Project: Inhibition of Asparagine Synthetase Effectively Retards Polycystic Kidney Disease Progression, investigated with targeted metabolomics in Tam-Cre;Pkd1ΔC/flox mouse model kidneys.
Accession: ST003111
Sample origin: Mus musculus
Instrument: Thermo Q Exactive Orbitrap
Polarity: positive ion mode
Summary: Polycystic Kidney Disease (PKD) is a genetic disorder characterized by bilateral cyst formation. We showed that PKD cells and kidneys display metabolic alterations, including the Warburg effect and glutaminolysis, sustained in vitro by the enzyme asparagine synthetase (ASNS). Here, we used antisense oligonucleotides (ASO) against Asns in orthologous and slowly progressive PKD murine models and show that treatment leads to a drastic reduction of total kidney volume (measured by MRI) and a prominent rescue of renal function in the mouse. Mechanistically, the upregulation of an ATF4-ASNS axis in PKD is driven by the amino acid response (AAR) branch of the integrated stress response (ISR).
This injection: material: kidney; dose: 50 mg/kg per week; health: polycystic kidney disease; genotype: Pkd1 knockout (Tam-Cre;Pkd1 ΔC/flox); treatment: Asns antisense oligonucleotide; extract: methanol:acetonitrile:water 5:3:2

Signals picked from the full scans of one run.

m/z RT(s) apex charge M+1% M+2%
415.303 152 1.1e5 - - -
816.641 152 6.2e4 - - -
411.351 152 5.8e4 - - -
371.277 153 1.6e5 - - -
366.321 153 1.6e5 - - -
463.131 153 1.3e5 - - -
509.847 153 8.5e4 - - -
445.120 153 6.7e4 - - -
480.157 153 6.5e4 - - -
349.295 153 5.4e4 - - -
492.364 153 5.3e4 - - -
485.356 153 1.4e5 2 54 -
114.103 153 1.2e5 - - -
327.251 153 2.1e5 - - -
322.295 153 1.3e5 - - -
305.269 153 9.9e4 - - -
487.833 153 7.4e4 2 55 -
111.020 153 8.4e5 - - -
576.466 154 2.9e5 1 34 -
569.364 154 2.2e5 1 38 -
463.343 154 1.7e5 2 41 -
465.820 154 1.0e5 - - -
99.014 154 7.3e4 - - -
424.260 154 5.9e4 - - -
733.551 154 5.3e4 - - -
101.071 154 9.5e5 - - -
129.066 154 2.6e5 - - -
688.521 154 2.5e5 1 40 -
90.055 154 8.4e4 - - -
178.134 154 6.4e4 - - -
693.476 154 6.3e4 - - -
383.101 154 5.5e4 - - -
87.092 154 1.4e6 - - -
128.118 154 1.0e6 - - -
111.092 154 8.1e5 1 6 -
99.092 154 3.6e5 - - -
138.103 154 2.7e5 - - -
70.065 154 2.4e5 - - -
197.103 154 8.9e4 - - -
441.329 154 6.8e4 - - -
224.056 154 2.3e5 - - -
443.807 154 7.1e4 2 78 -
772.615 154 5.4e4 - - -
644.495 155 6.2e5 1 32 9
820.077 155 5.3e4 - - -
649.450 155 1.4e5 1 36 -
533.403 155 7.3e4 - - -
228.232 155 6.3e4 - - -
600.468 156 1.2e6 1 33 7
378.321 156 3.6e5 1 22 -
605.424 156 2.6e5 1 42 -
66.719 156 5.8e4 - - -
150.128 156 6.1e4 - - -
251.047 156 5.3e4 - - -
654.332 156 8.5e5 1 35 10
637.305 156 5.3e5 1 40 -
659.288 156 3.7e5 1 39 -
732.547 156 1.3e5 1 43 -
407.656 156 6.3e4 - - -
451.245 156 6.2e4 - - -
528.309 156 5.8e4 - - -
428.373 156 1.4e6 1 28 4
98.512 156 1.3e6 - - -
111.020 156 9.1e5 - - -
517.371 156 9.0e5 1 32 6
748.528 156 5.9e5 - - -
561.397 156 5.5e5 1 32 -
304.300 156 4.0e5 - - -
682.364 156 2.5e5 1 36 -
680.348 156 2.0e5 - - -
201.127 156 1.6e5 - - -
533.345 156 1.0e5 - - -
689.524 156 9.8e4 - - -
218.130 156 9.7e4 - - -
577.371 156 8.8e4 - - -
111.522 156 7.9e4 - - -
540.447 156 7.6e4 - - -
187.112 156 7.1e4 - - -
100.510 156 5.4e4 - - -
716.348 156 5.3e4 - - -
202.135 157 5.8e5 1 15 -
174.128 157 2.6e5 - - -
569.385 157 1.7e5 1 31 -
564.429 157 1.0e5 1 50 -
495.389 157 5.9e4 - - -
731.607 157 5.4e4 - - -
473.345 157 1.3e6 1 25 4
131.082 157 2.6e5 - - -
489.319 157 8.8e4 - - -
496.421 157 1.5e5 1 33 -
407.279 157 9.8e4 - - -
451.363 157 6.8e4 - - -
386.296 158 2.1e5 - - -
195.123 158 1.2e5 - - -
114.074 158 2.8e5 - - -
408.368 158 2.0e5 1 27 -
175.098 158 1.9e5 - - -
108.068 158 1.6e5 - - -
452.395 158 1.5e5 - - -
117.066 158 1.4e5 - - -
407.337 158 1.2e5 1 28 -
108.056 158 1.1e5 - - -
450.379 158 8.6e4 - - -
125.084 158 7.4e4 - - -
445.293 158 6.0e4 - - -
406.353 158 5.3e4 - - -
363.311 158 4.7e5 1 23 -
478.293 158 1.2e5 - - -
239.149 158 7.2e4 - - -
111.522 158 6.4e4 - - -
455.393 158 6.2e4 - - -
422.290 159 9.1e4 - - -
427.245 159 2.2e5 1 32 -
405.263 159 8.6e4 - - -
360.363 160 1.2e6 - - -
749.531 160 2.9e5 - - -
454.389 160 2.3e5 - - -
430.389 160 1.3e5 1 33 -
305.303 160 1.1e5 - - -
684.562 160 7.7e4 - - -
452.358 160 5.4e4 - - -
111.020 160 9.4e5 - - -
770.510 160 8.6e4 - - -
110.071 160 1.3e6 - - -
87.092 160 1.2e6 - - -
128.118 160 1.1e6 - - -
90.008 160 5.9e4 - - -
361.366 161 3.3e5 1 12 -
387.268 161 7.5e4 - - -
99.014 161 6.4e4 - - -
819.574 161 6.2e4 - - -
385.292 161 1.1e6 1 22 -
114.074 161 2.6e5 - - -
429.261 161 5.8e4 - - -
341.266 161 1.4e6 1 17 -
336.311 161 9.9e5 1 22 -
319.284 161 5.4e5 1 19 -
364.342 161 1.6e5 - - -
362.327 161 9.7e4 - - -
132.102 161 6.3e4 - - -
270.316 162 1.5e5 - - -
111.522 162 7.8e4 - - -
640.536 162 6.5e4 - - -
100.063 162 3.4e5 - - -
750.544 162 1.3e5 - - -
275.258 162 6.6e4 - - -
354.246 162 6.5e4 - - -
72.068 162 5.8e4 - - -
111.092 162 8.1e5 - - -
297.240 162 1.1e5 - - -
805.558 162 1.0e5 - - -
134.071 162 8.0e4 - - -
841.591 162 5.7e4 - - -
702.536 163 1.4e5 1 27 -
85.074 163 5.9e4 - - -
658.510 163 3.2e5 1 33 -
95.061 163 4.8e5 - - -
663.466 163 6.4e4 1 53 -
123.079 164 8.2e5 - - -
96.068 164 2.3e5 - - -
107.061 164 2.2e5 - - -
216.151 164 1.6e5 - - -
226.951 164 6.8e4 - - -
614.484 164 7.7e5 1 41 9
619.439 164 1.9e5 1 40 -
427.245 164 1.0e5 - - -
471.329 164 7.0e4 - - -
466.374 164 6.3e4 - - -
96.056 164 1.9e5 - - -
119.082 164 8.5e4 - - -
352.321 164 6.2e4 - - -
87.092 164 1.5e6 1 3 -
128.118 164 1.2e6 - - -
126.103 164 8.3e5 - - -
112.087 164 4.9e5 - - -
138.103 164 2.9e5 - - -
151.098 164 2.8e5 - - -
70.065 164 2.6e5 - - -
140.118 164 1.5e5 - - -
101.108 164 1.3e5 - - -
114.103 164 1.2e5 - - -
383.277 165 9.6e4 - - -
464.358 165 7.5e4 - - -
427.303 165 7.1e4 - - -
111.522 165 7.1e4 - - -
591.387 165 6.6e4 - - -
596.510 165 6.4e4 - - -
111.020 165 7.9e5 - - -
531.387 165 5.5e5 1 31 7
575.413 165 4.4e5 1 28 -
469.314 165 6.5e4 - - -
547.361 165 5.9e4 - - -
144.982 165 7.9e5 - - -
146.980 165 4.2e5 - - -
300.290 165 5.3e4 - - -
316.230 166 1.0e5 - - -
510.436 166 1.0e5 - - -
130.134 166 5.8e4 - - -
817.560 166 6.5e4 - - -
465.379 166 5.7e4 - - -
487.361 166 1.1e6 1 29 5
431.250 166 1.1e5 - - -
503.335 166 7.0e4 - - -
151.098 167 3.3e5 - - -
466.410 167 2.4e5 1 22 -
125.107 167 1.7e5 - - -
421.352 167 1.3e5 1 31 -
195.123 167 1.3e5 - - -
459.308 167 8.8e4 - - -
129.122 167 8.1e4 - - -
196.156 167 7.6e4 - - -
154.117 167 6.1e4 - - -
139.123 167 5.6e4 - - -
111.092 167 8.4e5 - - -
101.035 167 8.0e5 - - -
131.082 167 2.9e5 - - -
422.384 167 2.7e5 1 28 -
96.068 167 2.5e5 - - -
377.326 167 6.5e5 1 20 -
446.348 167 8.2e4 - - -
415.282 167 5.8e4 - - -
441.261 167 5.6e4 - - -
98.512 167 1.2e6 - - -
355.282 167 1.1e6 1 19 -
350.326 167 1.1e6 1 20 -
425.287 167 9.9e5 1 23 -
420.332 167 9.0e5 1 22 -
144.982 167 6.7e5 - - -
333.300 167 2.8e5 1 22 -
378.358 167 2.0e5 1 21 -
448.363 167 8.0e4 - - -
171.138 167 5.8e4 - - -
403.305 167 5.3e4 - - -
818.568 168 8.3e4 - - -
371.256 168 6.7e4 - - -
400.378 168 1.4e5 - - -
311.256 168 9.7e4 - - -
411.172 168 5.4e4 - - -
399.358 169 6.8e4 - - -
111.020 169 7.8e5 - - -
376.342 169 1.3e5 - - -
99.014 169 7.4e4 - - -
554.176 170 3.3e5 1 44 25
559.131 170 1.1e5 - - -
371.101 170 1.0e5 - - -
450.379 170 4.0e5 1 23 -
111.522 170 8.4e4 - - -
794.567 170 7.1e4 - - -
173.082 170 5.7e4 - - -
128.118 170 1.2e6 - - -
101.071 170 1.0e6 1 5 -
111.092 170 8.5e5 - - -
151.098 170 3.3e5 - - -
100.040 170 2.1e5 - - -
142.098 170 1.5e5 - - -
103.087 170 1.5e5 - - -
117.066 170 1.2e5 - - -
368.425 170 8.3e4 - - -
795.609 170 7.8e4 - - -
796.526 170 7.4e4 - - -
820.077 170 5.6e4 2 77 -
818.062 171 6.1e4 - - -
342.780 171 5.3e4 - - -
530.324 171 5.5e4 - - -
255.211 171 8.8e4 - - -
200.972 171 6.8e4 - - -
269.226 172 6.9e5 1 24 -
774.544 172 5.3e5 1 50 -
286.229 172 5.2e5 1 27 -
89.731 172 9.6e4 - - -
319.227 172 7.3e4 - - -
760.489 172 5.5e4 - - -
89.619 172 2.1e5 - - -
100.059 172 1.4e5 - - -
499.371 172 5.5e4 - - -
738.507 173 3.6e5 1 44 -
121.064 173 1.5e5 - - -
176.120 173 6.7e4 - - -
147.067 173 5.3e4 - - -
104.107 173 1.7e5 - - -
98.512 174 1.0e6 - - -
111.522 174 5.4e4 - - -
123.079 174 9.3e5 - - -
179.093 174 6.6e5 1 10 -
202.109 174 2.5e5 1 13 -
175.098 174 1.6e5 - - -
169.145 174 1.4e5 - - -
135.079 174 1.3e5 - - -
72.044 174 1.1e5 - - -
232.182 174 1.0e5 - - -
149.095 174 9.8e4 - - -
454.293 174 9.2e4 - - -
134.071 174 7.2e4 - - -
204.124 174 6.1e4 - - -
229.120 174 5.5e4 - - -
101.071 175 1.1e6 - - -
122.071 175 5.5e5 - - -
129.066 175 3.4e5 - - -
100.063 175 2.4e5 - - -
96.056 175 1.9e5 - - -
115.087 175 1.5e5 - - -
628.500 175 1.2e5 1 34 -
129.122 175 9.3e4 - - -
86.084 175 5.4e4 - - -
86.073 175 5.3e4 - - -
79.029 175 1.3e5 - - -
589.429 176 6.3e4 1 37 -
139.123 176 5.4e4 - - -
584.473 176 2.4e5 1 35 -
114.103 176 1.1e5 - - -
540.447 176 4.8e5 1 31 -
256.263 176 2.2e5 1 15 -
545.403 176 1.1e5 1 34 -
496.421 177 8.6e5 1 31 5
501.376 177 3.2e5 1 27 -
144.982 178 6.7e5 - - -
408.368 178 1.2e6 1 24 3
452.395 178 1.1e6 1 25 5
111.020 178 8.3e5 - - -
457.350 178 8.2e5 1 25 3
110.522 178 2.8e5 - - -
391.342 178 2.5e5 1 20 -
282.279 178 1.8e5 1 18 -
436.400 178 1.0e5 1 21 -
672.526 178 1.0e5 1 40 -
480.426 178 5.6e4 - - -
413.324 178 6.8e5 1 22 -
435.368 178 5.3e4 - - -
122.071 178 4.5e5 1 5 -
99.014 179 5.7e4 - - -
364.342 179 5.5e5 1 24 -
369.297 179 5.0e5 1 26 -
628.500 179 1.5e5 - - -
347.316 179 1.1e5 - - -
392.373 180 9.1e4 - - -
390.358 180 6.2e4 - - -
325.271 180 5.3e4 - - -
330.246 180 6.1e5 1 17 -
584.473 180 2.4e5 1 34 -
589.429 180 5.7e4 - - -
151.098 181 2.6e5 - - -
640.195 181 2.7e5 1 51 35
641.778 181 8.0e4 3 74 -
123.079 181 7.9e5 - - -
100.063 181 1.8e5 - - -
112.063 181 6.4e4 - - -
128.118 181 1.5e6 - - -
101.071 181 1.0e6 - - -
131.082 181 3.2e5 - - -
627.102 181 6.7e4 - - -
104.107 182 9.0e4 - - -
111.092 182 7.8e5 - - -
70.065 182 2.6e5 - - -
125.107 182 1.4e5 - - -
612.427 182 9.3e4 3 82 -
627.436 182 7.6e4 - - -
226.180 183 1.0e5 - - -
111.522 183 6.2e4 - - -
105.045 183 6.6e4 - - -
354.337 183 6.3e4 - - -
597.751 183 1.1e5 3 91 -
413.324 184 3.3e5 - - -
356.262 184 2.1e5 1 24 -
429.373 184 1.1e5 1 37 -
480.308 184 1.0e5 - - -
635.774 184 8.9e4 3 72 -
584.728 184 8.6e4 3 128 -
599.403 184 7.7e4 3 77 -
456.405 184 6.7e4 - - -
111.522 184 6.6e4 - - -
770.561 184 1.1e5 - - -
583.076 184 1.0e5 3 117 -
364.342 184 2.6e5 1 25 -
111.522 184 5.3e4 - - -
369.298 185 2.8e5 - - -
347.316 185 1.3e5 - - -
568.400 185 8.8e4 3 116 -
621.099 185 6.9e4 3 92 -
554.059 185 6.8e4 3 70 -
154.134 185 1.2e5 - - -
606.424 185 5.4e4 - - -
555.377 185 5.8e4 3 92 -
111.020 186 5.6e5 - - -
840.588 186 9.7e4 1 66 -
828.552 186 1.3e6 1 51 -
814.573 186 6.0e5 1 54 13
809.586 186 2.2e5 - - -
553.725 186 7.5e4 - - -
593.400 186 6.3e4 - - -
590.322 186 6.0e4 - - -
111.092 186 8.5e5 - - -
756.553 186 3.8e5 1 44 -
856.584 186 1.2e5 1 50 -
180.124 186 1.2e5 - - -
786.541 186 1.1e5 1 40 -
802.536 186 1.0e5 1 40 -
181.108 186 9.4e4 - - -
208.156 186 8.7e4 - - -
156.077 186 8.6e4 - - -
538.520 186 8.4e4 - - -
